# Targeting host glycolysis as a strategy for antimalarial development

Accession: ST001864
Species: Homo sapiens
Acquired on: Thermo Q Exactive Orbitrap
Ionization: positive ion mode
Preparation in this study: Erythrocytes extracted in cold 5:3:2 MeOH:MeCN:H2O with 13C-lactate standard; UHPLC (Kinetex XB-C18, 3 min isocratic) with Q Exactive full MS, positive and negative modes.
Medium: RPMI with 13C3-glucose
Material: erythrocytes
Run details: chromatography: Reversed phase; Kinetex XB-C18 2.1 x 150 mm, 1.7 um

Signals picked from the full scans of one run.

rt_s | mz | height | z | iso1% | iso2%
3 | 373.098 | 7.1e4 | - | - | -
5 | 131.123 | 7.5e4 | - | - | -
6 | 144.138 | 5.2e4 | - | - | -
7 | 266.233 | 5.1e4 | - | - | -
7 | 103.059 | 5.0e4 | - | - | -
8 | 100.080 | 7.4e4 | - | - | -
8 | 108.914 | 6.2e4 | - | - | -
8 | 165.128 | 5.8e4 | - | - | -
8 | 136.953 | 5.6e4 | - | - | -
8 | 116.079 | 5.5e4 | - | - | -
8 | 159.102 | 5.3e4 | - | - | -
11 | 152.939 | 5.1e4 | - | - | -
11 | 371.315 | 4.9e4 | - | - | -
13 | 131.123 | 7.3e4 | - | - | -
13 | 165.983 | 5.8e4 | - | - | -
13 | 192.159 | 6.7e4 | - | - | -
13 | 165.066 | 5.2e4 | - | - | -
14 | 131.114 | 8.0e4 | - | - | -
14 | 185.128 | 5.5e4 | - | - | -
14 | 236.957 | 5.0e4 | - | - | -
14 | 190.050 | 4.9e4 | - | - | -
15 | 181.097 | 5.8e4 | - | - | -
15 | 133.975 | 5.3e4 | - | - | -
15 | 182.093 | 6.1e4 | - | - | -
15 | 154.050 | 5.2e4 | - | - | -
16 | 69.034 | 5.3e4 | - | - | -
19 | 71.086 | 6.1e4 | - | - | -
20 | 373.097 | 5.7e4 | - | - | -
20 | 284.961 | 5.8e4 | - | - | -
20 | 165.127 | 4.8e4 | - | - | -
21 | 236.957 | 5.3e4 | - | - | -
22 | 101.097 | 6.6e4 | - | - | -
22 | 213.941 | 6.0e4 | - | - | -
22 | 329.005 | 5.9e4 | - | - | -
23 | 162.974 | 6.6e4 | - | - | -
24 | 145.104 | 6.0e4 | - | - | -
24 | 125.964 | 6.4e4 | - | - | -
24 | 147.076 | 5.6e4 | - | - | -
24 | 174.132 | 4.9e4 | - | - | -
25 | 131.123 | 7.5e4 | - | - | -
